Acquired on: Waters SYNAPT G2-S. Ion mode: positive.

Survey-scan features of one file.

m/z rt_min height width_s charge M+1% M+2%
804.654 9.44 3.5e2 11 - - -
705.544 9.44 3.3e2 23 - - -
572.487 9.44 3.3e2 8 - - -
856.680 9.44 3.2e2 11 - - -
869.706 9.44 3.2e2 14 - - -
814.642 9.44 3.1e2 11 - - -
740.677 9.44 3.1e2 9 - - -
313.274 9.46 8.6e2 21 - - -
843.685 9.46 8.2e2 11 1 55 67
831.681 9.46 7.4e2 12 - - -
720.524 9.46 6.8e2 15 - - -
782.601 9.46 6.6e2 12 1 45 -
665.495 9.46 6.3e2 9 - - -
661.498 9.46 4.5e2 14 - - -
824.766 9.46 4.4e2 12 - - -
906.675 9.46 4.2e2 10 - - -
836.618 9.46 3.9e2 11 - - -
827.636 9.46 3.4e2 19 - - -
802.696 9.46 2.8e2 9 - - -
796.735 9.47 9.7e2 6 1 33 -
770.550 9.47 8.1e2 8 - - -
814.571 9.47 7.4e2 11 - - -
829.669 9.47 7.4e2 12 - - -
732.597 9.47 6.6e2 23 - - -
815.654 9.47 6.4e2 30 1 50 73
818.358 9.47 6.2e2 8 - - -
808.734 9.47 5.1e2 10 - - -
830.542 9.47 4.9e2 8 - - -
870.740 9.47 4.4e2 10 - - -
550.433 9.47 3.8e2 9 - - -
849.770 9.47 3.8e2 7 - - -
759.223 9.47 3.8e2 31 - - -
678.465 9.47 3.7e2 8 - - -
622.472 9.47 3.6e2 8 - - -
792.668 9.47 3.2e2 10 - - -
646.451 9.47 3.1e2 5 - - -
283.263 9.49 1.2e3 5 - - -
774.595 9.49 1.2e3 4 - - -
724.521 9.49 5.0e2 7 - - -
768.543 9.49 4.9e2 6 - - -
857.695 9.49 4.8e2 10 - - -
839.289 9.49 4.7e2 19 - - -
704.546 9.49 4.2e2 19 - - -
820.743 9.49 3.7e2 9 - - -
870.651 9.49 3.2e2 20 - - -
688.522 9.49 3.1e2 18 - - -
730.567 9.51 1.9e3 7 1 48 -
465.318 9.51 1.3e3 11 - - -
481.292 9.51 6.6e2 10 - - -
577.445 9.51 4.4e2 11 - - -
760.211 9.51 4.4e2 10 - - -
371.164 9.51 3.8e2 10 - - -
737.551 9.51 3.7e2 24 - - -
774.578 9.51 3.0e2 10 - - -
677.483 9.51 2.9e2 21 - - -
686.541 9.52 2.5e3 3 - - -
730.562 9.52 1.2e3 8 - - -
550.344 9.52 5.5e2 45 - - -
387.136 9.52 5.4e2 12 - - -
533.310 9.52 5.3e2 37 - - -
680.493 9.52 4.9e2 6 1 60 -
403.110 9.52 4.7e2 6 - - -
813.697 9.52 4.7e2 8 1 50 -
371.161 9.52 4.4e2 10 - - -
790.650 9.52 3.9e2 6 - - -
468.384 9.52 3.7e2 7 - - -
473.302 9.52 3.7e2 9 - - -
822.761 9.52 3.2e2 8 - - -
642.515 9.54 2.8e3 6 - - -
284.295 9.54 1.1e3 9 - - -
439.426 9.54 7.7e2 5 - - -
187.127 9.54 2.9e2 14 - - -
627.431 9.54 2.8e2 5 - - -
598.489 9.56 3.3e3 4 - - -
733.514 9.56 9.0e2 8 - - -
490.382 9.56 4.0e2 5 - - -
577.426 9.56 2.8e2 6 - - -
845.701 9.56 2.8e2 5 - - -
554.463 9.58 3.2e3 4 - - -
962.737 9.58 1.2e3 5 - - -
385.234 9.58 8.5e2 11 - - -
481.870 9.58 7.2e2 4 2 51 -
414.432 9.58 5.1e2 5 - - -
593.344 9.58 4.2e2 8 - - -
399.157 9.58 3.2e2 7 - - -
405.357 9.59 2.8e3 4 - - -
689.487 9.59 2.4e3 5 1 21 20
510.435 9.59 2.3e3 4 - - -
449.383 9.59 2.0e3 5 - - -
466.410 9.59 1.6e3 3 - - -
339.288 9.59 5.8e2 14 - - -
250.179 9.59 4.8e2 6 - - -
538.361 9.59 4.8e2 10 - - -
675.512 9.59 3.8e2 34 - - -
644.500 9.59 3.2e2 10 - - -
753.531 9.59 3.0e2 16 - - -
760.222 9.59 2.9e2 22 - - -
507.267 9.59 2.9e2 13 - - -
703.545 9.61 9.0e2 19 - - -
719.521 9.61 7.4e2 22 - - -
658.509 9.61 4.7e2 33 - - -
483.220 9.61 3.3e2 9 - - -
623.452 9.63 3.1e3 3 - - -
645.463 9.63 2.9e3 4 - - -
747.559 9.63 4.9e2 15 - - -
694.520 9.63 4.4e2 10 - - -
827.704 9.63 3.7e2 12 - - -
561.358 9.63 3.2e2 13 - - -
195.122 9.63 2.9e2 50 - - -
601.438 9.65 3.5e3 5 - - -
526.433 9.65 4.1e2 34 - - -
421.353 9.65 3.8e2 28 - - -
395.211 9.65 3.5e2 9 - - -
579.427 9.66 4.0e3 5 - - -
621.371 9.66 6.8e2 8 - - -
693.528 9.66 4.9e2 20 - - -
482.408 9.66 3.6e2 13 - - -
870.656 9.66 3.3e2 12 - - -
842.672 9.66 3.0e2 19 - - -
842.716 9.66 2.8e2 10 - - -
557.413 9.68 3.5e3 5 - - -
392.313 9.68 8.2e2 8 - - -
621.363 9.68 5.1e2 6 - - -
449.267 9.68 4.9e2 18 - - -
513.386 9.71 2.7e3 6 - - -
535.399 9.71 1.8e3 6 - - -
509.323 9.71 1.3e3 30 - - -
423.322 9.71 1.3e3 5 - - -
439.296 9.71 1.2e3 5 - - -
719.523 9.71 1.1e3 12 1 40 34
732.509 9.71 1.1e3 17 - - -
817.664 9.71 8.7e2 33 - - -
804.656 9.71 5.8e2 7 - - -
512.419 9.71 5.0e2 7 - - -
727.540 9.71 4.4e2 18 - - -
593.419 9.71 4.3e2 48 - - -
788.618 9.71 4.0e2 10 - - -
773.663 9.71 4.0e2 27 - - -
809.739 9.71 3.9e2 25 - - -
802.696 9.71 3.6e2 38 - - -
831.668 9.71 3.6e2 16 - - -
187.145 9.71 3.4e2 26 - - -
665.381 9.71 3.3e2 7 - - -
795.603 9.71 3.3e2 30 - - -
187.127 9.71 2.9e2 8 - - -
488.395 9.71 2.9e2 6 - - -
733.575 9.71 2.8e2 8 - - -
491.372 9.73 1.4e3 8 - - -
816.602 9.73 5.1e2 9 - - -
898.779 9.73 3.4e2 14 - - -
457.233 9.73 3.3e2 35 - - -
850.778 9.73 2.9e2 5 - - -
920.691 9.74 1.6e3 4 1 33 -
493.350 9.74 8.9e2 37 1 47 -
510.891 9.74 8.0e2 6 2 70 -
728.549 9.74 6.8e2 11 - - -
517.335 9.74 4.9e2 28 - - -
772.576 9.74 4.6e2 11 - - -
858.700 9.74 4.1e2 19 - - -
698.594 9.74 4.1e2 13 - - -
682.630 9.74 3.4e2 6 - - -
731.523 9.74 3.2e2 18 - - -
688.486 9.76 2.0e3 19 1 28 -
876.661 9.76 1.7e3 6 1 58 -
519.404 9.76 9.8e2 6 - - -
1020.775 9.76 6.8e2 8 - - -
841.666 9.76 4.5e2 26 - - -
761.596 9.76 3.1e2 11 - - -
746.549 9.76 2.8e2 10 - - -
732.517 9.78 7.6e2 6 - - -
638.480 9.78 7.0e2 16 - - -
729.557 9.78 5.9e2 13 1 40 -
347.316 9.78 5.2e2 5 - - -
551.343 9.78 3.8e2 7 - - -
701.528 9.78 3.1e2 17 - - -
788.607 9.79 2.6e3 4 1 17 -
684.525 9.79 6.9e2 10 - - -
365.136 9.79 6.1e2 31 - - -
908.703 9.79 5.7e2 22 - - -
623.472 9.79 4.3e2 9 - - -
857.688 9.79 3.6e2 9 - - -
794.610 9.79 3.6e2 19 - - -
605.403 9.79 3.6e2 23 - - -
717.507 9.79 2.9e2 14 - - -
626.657 9.79 2.8e2 6 - - -
744.582 9.81 1.8e3 4 1 23 -
593.343 9.81 7.8e2 6 - - -
601.432 9.81 7.0e2 15 - - -
577.371 9.81 6.9e2 7 - - -
745.576 9.81 5.5e2 3 - - -
964.763 9.81 4.6e2 23 1 64 -
640.498 9.81 4.4e2 11 - - -
301.076 9.81 3.7e2 70 - - -
723.537 9.81 3.4e2 5 - - -
865.678 9.81 3.4e2 10 - - -
787.679 9.81 3.4e2 34 - - -
485.303 9.81 3.0e2 11 - - -
700.556 9.83 1.9e3 5 - - -
391.341 9.83 6.9e2 7 - - -
733.517 9.83 6.4e2 8 - - -
583.403 9.83 5.3e2 18 - - -
720.525 9.83 4.3e2 20 - - -
768.587 9.83 3.6e2 36 - - -
829.656 9.83 3.5e2 11 - - -
177.113 9.83 3.4e2 22 - - -
661.432 9.83 3.2e2 8 - - -
716.551 9.83 3.1e2 12 - - -
656.530 9.85 2.6e3 3 - - -
263.237 9.85 8.5e2 18 - - -
668.618 9.85 4.6e2 36 - - -
738.577 9.85 3.4e2 17 - - -
649.477 9.85 3.0e2 19 - - -
834.751 9.85 2.9e2 6 - - -
684.203 9.86 2.4e3 15 1 63 49
406.329 9.86 9.8e2 4 - - -
540.447 9.86 8.8e2 10 - - -
407.337 9.86 4.5e2 7 - - -
439.226 9.86 4.4e2 11 - - -
723.546 9.86 4.0e2 8 - - -
675.511 9.86 4.0e2 19 - - -
827.649 9.86 3.8e2 25 - - -
452.394 9.86 3.6e2 7 - - -
568.478 9.88 2.2e3 5 - - -
584.473 9.88 1.2e3 8 - - -
628.499 9.88 7.1e2 7 - - -
836.767 9.88 5.5e2 14 - - -
523.338 9.88 5.4e2 11 - - -
312.362 9.88 4.2e2 12 - - -
215.126 9.88 3.8e2 51 - - -
524.452 9.90 2.2e3 3 - - -
480.424 9.90 1.3e3 3 - - -
417.240 9.90 8.5e2 18 - - -
507.366 9.90 5.4e2 5 - - -
496.420 9.90 5.1e2 8 - - -
455.196 9.90 4.7e2 11 - - -
782.603 9.90 4.4e2 6 - - -
672.532 9.90 3.8e2 17 - - -
551.333 9.90 3.3e2 11 - - -
824.764 9.90 3.2e2 18 - - -
863.639 9.90 2.9e2 21 - - -
561.361 9.91 4.8e2 19 - - -
700.570 9.91 3.8e2 14 - - -
598.627 9.91 3.8e2 15 - - -
434.267 9.91 3.4e2 17 - - -
377.325 9.91 3.2e2 16 - - -
283.175 9.91 3.1e2 13 - - -
149.024 9.93 3.0e3 5 - - -
391.284 9.93 1.2e3 5 - - -
439.221 9.93 5.9e2 16 - - -
814.594 9.93 5.3e2 10 - - -
155.011 9.93 4.6e2 24 - - -
832.682 9.93 4.5e2 25 - - -
409.271 9.95 6.4e3 5 - - -
263.238 9.95 6.3e2 10 - - -
794.724 9.95 5.9e2 9 - - -
495.307 9.95 5.1e2 18 - - -
794.599 9.95 4.7e2 11 - - -
479.333 9.95 4.5e2 23 - - -
714.588 9.95 3.6e2 8 - - -
217.105 9.95 3.2e2 58 - - -
548.425 9.98 2.2e3 6 2 55 -
511.355 9.98 2.0e3 11 1 50 -
539.914 9.98 9.0e2 5 2 45 -
848.772 9.98 7.5e2 6 1 45 -
801.695 9.98 5.7e2 10 - - -
550.340 9.98 5.6e2 8 - - -
820.740 9.98 5.5e2 29 1 53 -
701.524 9.98 4.9e2 14 - - -
691.487 9.98 4.8e2 19 - - -
703.492 9.98 4.8e2 15 - - -
658.519 9.98 4.7e2 15 - - -
870.702 9.98 4.5e2 39 1 85 -
909.708 9.98 3.7e2 24 - - -
577.446 9.98 3.7e2 10 - - -
694.539 9.98 3.5e2 27 - - -
383.317 9.98 3.3e2 12 - - -
891.678 9.98 3.1e2 15 - - -
854.731 9.98 3.0e2 8 - - -
739.570 9.98 3.0e2 11 - - -
335.126 9.98 2.9e2 8 - - -
418.265 9.98 2.8e2 26 - - -
473.398 9.99 3.2e3 6 1 38 -
815.652 9.99 9.7e2 9 - - -
493.349 9.99 8.1e2 8 - - -
803.649 9.99 6.1e2 15 - - -
839.288 9.99 4.5e2 37 - - -
830.680 9.99 4.2e2 16 - - -
770.555 9.99 4.2e2 9 - - -
523.472 9.99 4.1e2 22 - - -
732.587 9.99 4.1e2 14 1 60 -
645.466 9.99 4.0e2 14 - - -
828.707 9.99 3.9e2 32 - - -
718.560 9.99 3.6e2 36 - - -
799.677 9.99 3.3e2 39 - - -
533.318 9.99 3.1e2 16 - - -
817.669 10.01 1.2e3 10 1 35 19
841.670 10.01 7.9e2 13 - - -
789.635 10.01 7.4e2 7 - - -
514.536 10.01 7.2e2 6 - - -
747.551 10.01 7.0e2 7 1 66 35
733.534 10.01 6.3e2 9 1 58 -
818.661 10.01 5.9e2 16 1 38 -
919.707 10.01 5.8e2 31 - - -
705.515 10.01 5.8e2 12 - - -
490.425 10.01 5.4e2 7 - - -
775.618 10.01 5.3e2 16 - - -
845.696 10.01 5.2e2 6 - - -
240.233 10.01 4.4e2 22 - - -
867.684 10.01 4.4e2 17 - - -
731.569 10.01 4.1e2 4 - - -
773.665 10.01 4.0e2 11 - - -
823.317 10.01 3.9e2 22 - - -
199.181 10.01 3.9e2 46 - - -
692.491 10.01 3.7e2 10 - - -
722.542 10.01 3.5e2 8 - - -
730.569 10.01 3.5e2 11 - - -
831.650 10.01 3.4e2 9 - - -
952.726 10.01 3.2e2 42 - - -
871.740 10.01 3.2e2 12 - - -
488.395 10.01 3.0e2 16 - - -
752.559 10.01 2.9e2 6 - - -
733.517 10.03 6.0e2 20 - - -
871.719 10.03 5.0e2 11 - - -
687.513 10.03 2.8e2 8 - - -
870.646 10.05 4.0e2 33 - - -
621.453 10.05 3.6e2 17 - - -
621.370 10.06 1.2e3 8 1 21 -
311.294 10.06 8.3e2 6 - - -
619.337 10.06 3.7e2 4 - - -
833.686 10.06 3.1e2 14 - - -
682.520 10.08 4.9e2 8 - - -
768.711 10.08 4.2e2 7 - - -
280.097 10.08 3.7e2 34 - - -
705.495 10.08 3.5e2 18 - - -
361.369 10.08 3.0e2 7 - - -
439.341 10.08 2.9e2 7 - - -
843.692 10.10 7.7e2 7 - - -
747.557 10.10 6.6e2 15 - - -
605.391 10.10 5.6e2 16 - - -
834.749 10.10 3.4e2 11 - - -
614.491 10.10 3.3e2 12 - - -
870.737 10.10 2.9e2 37 - - -
856.685 10.11 3.3e2 29 - - -
577.331 10.13 5.0e2 6 - - -
335.167 10.13 4.2e2 26 - - -
427.282 10.13 3.7e2 12 - - -
443.254 10.13 3.3e2 12 - - -
814.596 10.15 4.0e2 10 1 74 -
379.193 10.15 3.4e2 36 - - -
689.527 10.15 3.2e2 6 - - -
194.117 10.15 3.0e2 9 - - -
521.457 10.15 3.0e2 14 - - -
187.145 10.15 2.9e2 22 - - -
338.342 10.17 2.4e3 4 - - -
568.935 10.17 5.9e2 5 - - -
614.484 10.17 5.7e2 18 - - -
768.702 10.17 3.6e2 4 - - -
841.722 10.17 3.0e2 20 - - -
694.551 10.17 2.8e2 17 - - -
577.447 10.18 2.4e3 7 2 67 -
656.497 10.18 3.5e2 12 - - -
771.561 10.18 3.5e2 4 - - -
696.579 10.18 3.4e2 6 - - -
777.538 10.18 3.3e2 19 - - -
775.617 10.20 5.6e2 9 1 75 -
782.721 10.20 4.9e2 14 - - -
782.588 10.20 4.7e2 9 - - -
593.417 10.20 4.4e2 10 - - -
430.388 10.20 3.7e2 51 - - -
825.694 10.20 3.1e2 28 - - -
835.760 10.20 2.8e2 8 - - -
747.532 10.22 1.1e3 4 - - -
577.336 10.22 5.4e2 9 - - -
870.654 10.22 4.2e2 15 - - -
148.087 10.22 3.3e2 13 - - -
869.703 10.25 8.9e2 9 - - -
327.255 10.25 6.3e2 8 - - -
439.195 10.25 5.6e2 15 - - -
738.566 10.25 4.4e2 9 - - -
813.696 10.25 4.3e2 32 - - -
313.186 10.25 3.9e2 17 - - -
858.691 10.25 3.8e2 19 - - -
766.693 10.25 3.2e2 15 - - -
335.125 10.25 3.0e2 11 - - -
862.788 10.25 3.0e2 8 - - -
781.582 10.25 3.0e2 11 - - -
739.580 10.25 2.8e2 15 - - -
583.404 10.26 4.2e2 43 - - -
900.797 10.26 3.8e2 35 - - -
803.658 10.26 3.5e2 7 - - -
681.496 10.28 3.2e3 4 2 73 -
829.655 10.28 4.5e2 12 - - -
689.535 10.28 4.5e2 8 - - -
821.740 10.28 4.3e2 29 - - -
877.651 10.28 3.5e2 45 - - -
899.775 10.28 3.0e2 18 - - -
659.480 10.30 4.2e3 4 2 72 -
466.536 10.30 1.4e3 4 - - -
870.698 10.30 5.0e2 13 - - -
706.507 10.30 3.8e2 18 - - -
